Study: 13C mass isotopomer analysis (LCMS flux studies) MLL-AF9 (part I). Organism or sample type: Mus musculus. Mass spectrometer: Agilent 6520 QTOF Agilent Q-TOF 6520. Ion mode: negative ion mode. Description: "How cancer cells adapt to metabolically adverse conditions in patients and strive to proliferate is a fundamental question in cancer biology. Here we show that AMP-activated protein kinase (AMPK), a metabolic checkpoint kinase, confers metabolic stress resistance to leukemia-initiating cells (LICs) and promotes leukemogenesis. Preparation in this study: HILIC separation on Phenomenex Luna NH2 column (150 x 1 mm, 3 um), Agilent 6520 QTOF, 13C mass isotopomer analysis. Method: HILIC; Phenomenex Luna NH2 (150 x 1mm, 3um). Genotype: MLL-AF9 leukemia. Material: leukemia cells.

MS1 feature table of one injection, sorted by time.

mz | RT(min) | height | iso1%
529.287 | 18.05 | 2.4e3 | 44
255.232 | 18.07 | 2.7e3 | 19
446.229 | 18.09 | 1.3e3 | -
443.130 | 18.10 | 2.2e3 | 35
533.178 | 18.12 | 1.6e3 | -
344.026 | 18.12 | 1.3e3 | -
533.174 | 18.14 | 1.6e3 | -
325.031 | 18.15 | 3.5e3 | -
389.120 | 18.15 | 1.6e3 | -
271.098 | 18.17 | 1.2e3 | -
316.063 | 18.19 | 1.2e3 | -
198.952 | 18.22 | 1.4e3 | -
415.173 | 18.22 | 1.3e3 | -
294.990 | 18.22 | 1.2e3 | -
443.130 | 18.24 | 1.8e3 | -
271.156 | 18.25 | 2.0e3 | -
311.910 | 18.25 | 1.6e3 | -
261.054 | 18.27 | 1.8e3 | -
380.904 | 18.29 | 2.5e3 | -
314.905 | 18.32 | 2.9e3 | -
134.894 | 18.32 | 2.5e3 | -
195.030 | 18.34 | 1.3e3 | -
275.935 | 18.34 | 1.2e3 | -
261.058 | 18.35 | 1.2e3 | -
313.907 | 18.37 | 1.5e3 | -
110.898 | 18.42 | 2.8e3 | -
344.031 | 18.44 | 1.4e3 | -
175.042 | 18.45 | 4.1e3 | -
234.923 | 18.45 | 1.4e3 | -
307.075 | 18.47 | 2.2e3 | -
458.219 | 18.47 | 1.3e3 | -
276.050 | 18.47 | 1.2e3 | -
389.121 | 18.49 | 1.6e3 | -
347.089 | 18.52 | 1.7e3 | -
358.156 | 18.55 | 1.6e3 | -
488.273 | 18.57 | 1.6e3 | -
517.269 | 18.57 | 1.6e3 | -
531.283 | 18.57 | 1.5e3 | -
380.011 | 18.57 | 1.3e3 | -
513.295 | 18.59 | 2.9e3 | -
